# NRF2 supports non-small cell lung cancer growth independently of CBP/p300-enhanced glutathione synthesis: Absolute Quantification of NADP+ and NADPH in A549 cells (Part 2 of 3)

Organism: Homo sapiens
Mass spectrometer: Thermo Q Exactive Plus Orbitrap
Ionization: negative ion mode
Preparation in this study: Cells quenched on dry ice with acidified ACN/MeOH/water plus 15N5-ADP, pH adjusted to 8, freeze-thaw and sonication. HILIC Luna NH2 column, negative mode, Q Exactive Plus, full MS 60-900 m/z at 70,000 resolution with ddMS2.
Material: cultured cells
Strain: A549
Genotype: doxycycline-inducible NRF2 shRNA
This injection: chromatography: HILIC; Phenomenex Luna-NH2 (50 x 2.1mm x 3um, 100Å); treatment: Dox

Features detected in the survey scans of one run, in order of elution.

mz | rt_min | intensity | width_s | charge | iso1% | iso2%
360.705 | 1.15 | 9.5e4 | 4 | - | - | -
173.057 | 1.15 | 8.9e4 | 12 | - | - | -
304.743 | 1.15 | 8.3e4 | 4 | - | - | -
237.005 | 1.15 | 7.9e4 | 2 | - | - | -
198.925 | 1.15 | 7.7e4 | 4 | - | - | -
144.031 | 1.15 | 7.1e4 | 5 | - | - | -
316.723 | 1.15 | 7.1e4 | 4 | - | - | -
418.664 | 1.15 | 6.9e4 | 4 | - | - | -
255.823 | 1.15 | 6.2e4 | 5 | - | - | -
314.726 | 1.15 | 6.2e4 | 3 | - | - | -
209.934 | 1.16 | 1.4e6 | 2 | 1 | 10 | 37
288.909 | 1.16 | 9.0e5 | 1 | - | - | -
233.924 | 1.16 | 5.6e5 | 2 | - | - | -
104.954 | 1.16 | 5.4e5 | 18 | - | - | -
226.817 | 1.16 | 5.3e5 | 9 | - | - | -
234.921 | 1.16 | 4.4e5 | 2 | - | - | -
292.892 | 1.16 | 4.2e5 | 2 | - | - | -
212.840 | 1.16 | 4.0e5 | 7 | - | - | -
300.749 | 1.16 | 3.3e5 | 4 | - | - | -
287.912 | 1.16 | 3.0e5 | 1 | - | - | -
262.784 | 1.16 | 2.7e5 | 4 | - | - | -
364.889 | 1.16 | 2.2e5 | 1 | - | - | -
302.746 | 1.16 | 2.0e5 | 5 | - | - | -
298.752 | 1.16 | 1.9e5 | 5 | - | - | -
278.758 | 1.16 | 1.8e5 | 15 | - | - | -
242.790 | 1.16 | 1.6e5 | 8 | - | - | -
203.068 | 1.16 | 1.5e5 | 11 | - | - | -
214.914 | 1.16 | 1.4e5 | 2 | - | - | -
289.909 | 1.16 | 1.3e5 | 1 | - | - | -
268.902 | 1.16 | 1.2e5 | 2 | - | - | -
246.930 | 1.16 | 1.1e5 | 4 | - | - | -
310.902 | 1.16 | 9.8e4 | 1 | - | - | -
290.906 | 1.16 | 7.8e4 | 2 | - | - | -
230.811 | 1.16 | 7.0e4 | 5 | - | - | -
492.596 | 1.16 | 6.7e4 | 3 | - | - | -
322.740 | 1.16 | 6.6e4 | 3 | - | - | -
318.720 | 1.16 | 6.0e4 | 5 | - | - | -
118.931 | 1.17 | 9.7e4 | 8 | - | - | -
152.884 | 1.18 | 1.8e6 | 15 | - | - | -
150.887 | 1.18 | 1.7e6 | 15 | - | - | -
134.895 | 1.18 | 6.4e5 | 2 | - | - | -
154.881 | 1.18 | 6.1e5 | 15 | - | - | -
218.802 | 1.18 | 1.3e5 | 14 | - | - | -
170.855 | 1.18 | 1.1e5 | 15 | - | - | -
244.788 | 1.18 | 1.1e5 | 5 | - | - | -
214.837 | 1.18 | 9.1e4 | 5 | - | - | -
156.878 | 1.18 | 8.3e4 | 15 | - | - | -
269.979 | 1.18 | 1.6e5 | 10 | - | - | -
222.797 | 1.18 | 1.1e5 | 13 | - | - | -
271.975 | 1.18 | 8.3e4 | 10 | - | - | -
166.861 | 1.19 | 2.8e5 | 15 | - | - | -
168.858 | 1.19 | 3.0e5 | 15 | - | - | -
182.835 | 1.19 | 1.1e5 | 14 | - | - | -
192.998 | 1.19 | 8.2e4 | 10 | - | - | -
135.030 | 1.20 | 1.1e6 | 3 | - | - | -
245.043 | 1.20 | 1.6e5 | 13 | - | - | -
184.832 | 1.20 | 1.3e5 | 13 | - | - | -
114.895 | 1.20 | 7.8e4 | 11 | - | - | -
134.895 | 1.20 | 5.7e5 | 6 | - | - | -
70.946 | 1.20 | 1.2e5 | 5 | - | - | -
87.973 | 1.23 | 1.7e5 | 9 | - | - | -
72.943 | 1.23 | 1.3e5 | 9 | - | - | -
195.976 | 1.23 | 1.1e5 | 8 | - | - | -
197.973 | 1.23 | 6.2e4 | 8 | - | - | -
140.976 | 1.24 | 1.8e5 | 9 | - | - | -
112.896 | 1.24 | 8.1e5 | 13 | - | - | -
226.969 | 1.24 | 2.7e5 | 9 | - | - | -
392.960 | 1.24 | 1.9e5 | 8 | 1 | 26 | 11
434.893 | 1.24 | 1.5e5 | 10 | 1 | 46 | -
391.964 | 1.25 | 9.7e4 | 8 | - | - | -
144.970 | 1.25 | 6.0e4 | 9 | - | - | -
233.048 | 1.25 | 9.8e4 | 6 | - | - | -
301.932 | 1.25 | 8.1e4 | 11 | - | - | -
304.946 | 1.26 | 1.6e5 | 9 | - | - | -
487.284 | 1.26 | 9.6e4 | 14 | - | - | -
356.916 | 1.26 | 7.4e4 | 12 | - | - | -
206.823 | 1.26 | 2.9e5 | 14 | - | - | -
142.973 | 1.26 | 2.0e5 | 7 | - | - | -
89.970 | 1.26 | 9.7e4 | 9 | - | - | -
193.979 | 1.26 | 9.5e4 | 8 | - | - | -
433.897 | 1.26 | 6.9e4 | 9 | - | - | -
112.986 | 1.27 | 7.9e5 | 5 | - | - | -
380.906 | 1.27 | 2.1e5 | 10 | 1 | 31 | -
236.929 | 1.27 | 1.1e5 | 10 | - | - | -
379.910 | 1.27 | 1.1e5 | 10 | - | - | -
436.890 | 1.27 | 7.5e4 | 9 | - | - | -
200.932 | 1.27 | 6.6e4 | 9 | - | - | -
70.946 | 1.27 | 1.7e5 | 5 | - | - | -
302.928 | 1.27 | 1.5e5 | 11 | - | - | -
258.975 | 1.27 | 7.8e4 | 9 | - | - | -
130.890 | 1.28 | 7.2e5 | 4 | - | - | -
94.928 | 1.28 | 1.8e5 | 6 | - | - | -
134.895 | 1.30 | 5.5e5 | 4 | - | - | -
60.017 | 1.30 | 2.8e5 | 1 | - | - | -
75.009 | 1.30 | 2.0e5 | 5 | - | - | -
150.861 | 1.30 | 2.0e5 | 13 | - | - | -
308.099 | 1.31 | 1.5e5 | 8 | 1 | 18 | -
338.895 | 1.31 | 9.4e4 | 9 | - | - | -
439.876 | 1.31 | 6.0e4 | 10 | - | - | -
148.864 | 1.32 | 1.8e6 | 13 | - | - | -
204.826 | 1.32 | 5.6e5 | 14 | - | - | -
312.909 | 1.32 | 1.1e6 | 16 | - | - | -
314.906 | 1.32 | 4.8e5 | 16 | - | - | -
174.957 | 1.32 | 3.3e5 | 15 | - | - | -
166.925 | 1.32 | 1.4e5 | 14 | - | - | -
337.898 | 1.32 | 1.2e5 | 13 | - | - | -
154.948 | 1.33 | 1.7e6 | 4 | - | - | -
202.829 | 1.33 | 4.5e5 | 13 | - | - | -
164.928 | 1.33 | 4.3e5 | 14 | - | - | -
220.799 | 1.33 | 1.8e5 | 14 | - | - | -
440.873 | 1.33 | 9.3e4 | 12 | - | - | -
315.905 | 1.33 | 8.2e4 | 12 | - | - | -
390.886 | 1.33 | 6.5e4 | 12 | 1 | 35 | -
335.903 | 1.33 | 1.3e5 | 13 | - | - | -
396.865 | 1.34 | 7.8e4 | 13 | - | - | -
208.820 | 1.34 | 6.7e4 | 13 | - | - | -
94.930 | 1.34 | 6.3e4 | 4 | - | - | -
116.973 | 1.34 | 1.2e6 | 9 | - | - | -
156.896 | 1.34 | 3.9e5 | 14 | - | - | -
142.021 | 1.34 | 2.6e5 | 2 | - | - | -
94.929 | 1.34 | 1.1e5 | 5 | - | - | -
214.854 | 1.34 | 6.8e4 | 6 | - | - | -
130.890 | 1.35 | 9.1e5 | 4 | - | - | -
154.899 | 1.35 | 5.9e5 | 15 | - | - | -
336.899 | 1.35 | 4.7e5 | 14 | - | - | -
212.928 | 1.35 | 4.2e5 | 6 | - | - | -
260.787 | 1.35 | 1.5e5 | 5 | - | - | -
280.755 | 1.35 | 1.3e5 | 10 | - | - | -
174.953 | 1.35 | 1.1e5 | 4 | - | - | -
158.893 | 1.35 | 6.6e4 | 14 | - | - | -
266.778 | 1.35 | 6.2e4 | 6 | - | - | -
209.934 | 1.36 | 1.2e6 | 6 | 1 | 10 | 38
180.940 | 1.36 | 4.8e5 | 9 | 1 | 8 | 8
235.921 | 1.36 | 6.0e4 | 2 | - | - | -
268.902 | 1.36 | 9.9e4 | 4 | - | - | -
92.933 | 1.36 | 8.5e4 | 6 | - | - | -
286.912 | 1.37 | 1.7e6 | 2 | - | - | -
288.909 | 1.37 | 7.3e5 | 2 | - | - | -
233.924 | 1.37 | 5.0e5 | 2 | - | - | -
234.921 | 1.37 | 4.9e5 | 3 | - | - | -
292.892 | 1.37 | 3.7e5 | 2 | - | - | -
287.912 | 1.37 | 2.3e5 | 2 | - | - | -
228.870 | 1.37 | 2.3e5 | 5 | - | - | -
364.890 | 1.37 | 1.9e5 | 2 | - | - | -
264.781 | 1.37 | 1.6e5 | 6 | - | - | -
214.914 | 1.37 | 1.3e5 | 4 | - | - | -
289.909 | 1.37 | 1.2e5 | 2 | - | - | -
219.846 | 1.37 | 9.8e4 | 3 | - | - | -
290.906 | 1.37 | 9.7e4 | 2 | - | - | -
316.981 | 1.37 | 8.2e4 | 7 | - | - | -
344.731 | 1.37 | 7.7e4 | 4 | - | - | -
168.915 | 1.37 | 1.6e6 | 17 | 1 | 3 | 68
174.964 | 1.37 | 7.4e5 | 2 | - | - | -
197.958 | 1.37 | 5.8e5 | 3 | - | - | -
253.942 | 1.37 | 4.5e5 | 3 | - | - | -
333.062 | 1.37 | 3.7e5 | 14 | - | - | -
250.112 | 1.37 | 2.8e5 | 7 | 1 | 17 | 30
176.962 | 1.37 | 2.4e5 | 3 | - | - | -
234.931 | 1.37 | 2.4e5 | 4 | - | - | -
226.873 | 1.37 | 2.4e5 | 5 | - | - | -
172.908 | 1.37 | 1.8e5 | 9 | - | - | -
173.968 | 1.37 | 1.8e5 | 2 | - | - | -
200.951 | 1.37 | 1.7e5 | 6 | - | - | -
255.822 | 1.37 | 1.3e5 | 3 | - | - | -
175.965 | 1.37 | 9.2e4 | 2 | - | - | -
230.867 | 1.37 | 9.1e4 | 4 | - | - | -
255.939 | 1.37 | 8.4e4 | 2 | - | - | -
212.857 | 1.37 | 8.3e4 | 6 | - | - | -
221.843 | 1.37 | 8.1e4 | 5 | - | - | -
326.760 | 1.37 | 7.1e4 | 4 | - | - | -
178.943 | 1.38 | 1.4e6 | 10 | 1 | 6 | 11
254.939 | 1.38 | 8.4e5 | 3 | - | - | -
61.989 | 1.38 | 8.1e5 | 2 | - | - | -
251.945 | 1.38 | 5.0e5 | 2 | - | - | -
239.004 | 1.38 | 4.0e5 | 2 | - | - | -
75.009 | 1.38 | 4.0e5 | 3 | - | - | -
126.904 | 1.38 | 3.2e5 | 6 | - | - | -
199.954 | 1.38 | 2.7e5 | 3 | - | - | -
299.025 | 1.38 | 1.8e5 | 4 | - | - | -
92.932 | 1.38 | 1.7e5 | 3 | - | - | -
177.041 | 1.38 | 1.4e5 | 8 | - | - | -
163.025 | 1.38 | 1.3e5 | 2 | - | - | -
302.928 | 1.38 | 1.3e5 | 2 | - | - | -
238.007 | 1.38 | 1.2e5 | 2 | - | - | -
269.014 | 1.38 | 1.2e5 | 2 | - | - | -
342.734 | 1.38 | 1.0e5 | 5 | - | - | -
126.997 | 1.38 | 8.4e4 | 4 | - | - | -
284.832 | 1.38 | 6.2e4 | 3 | - | - | -
276.932 | 1.38 | 1.6e6 | 2 | - | - | -
112.986 | 1.38 | 1.6e6 | 8 | 1 | 3 | -
259.921 | 1.38 | 1.6e6 | 2 | 1 | 10 | 7
247.041 | 1.38 | 1.5e6 | 2 | 1 | 5 | 34
329.923 | 1.38 | 1.3e6 | 2 | - | - | -
260.918 | 1.38 | 9.0e5 | 2 | - | - | -
136.892 | 1.38 | 6.0e5 | 3 | - | - | -
275.935 | 1.38 | 3.8e5 | 2 | - | - | -
261.057 | 1.38 | 3.4e5 | 2 | - | - | -
313.909 | 1.38 | 2.9e5 | 15 | - | - | -
277.931 | 1.38 | 2.9e5 | 2 | 1 | 18 | -
311.912 | 1.38 | 2.7e5 | 16 | - | - | -
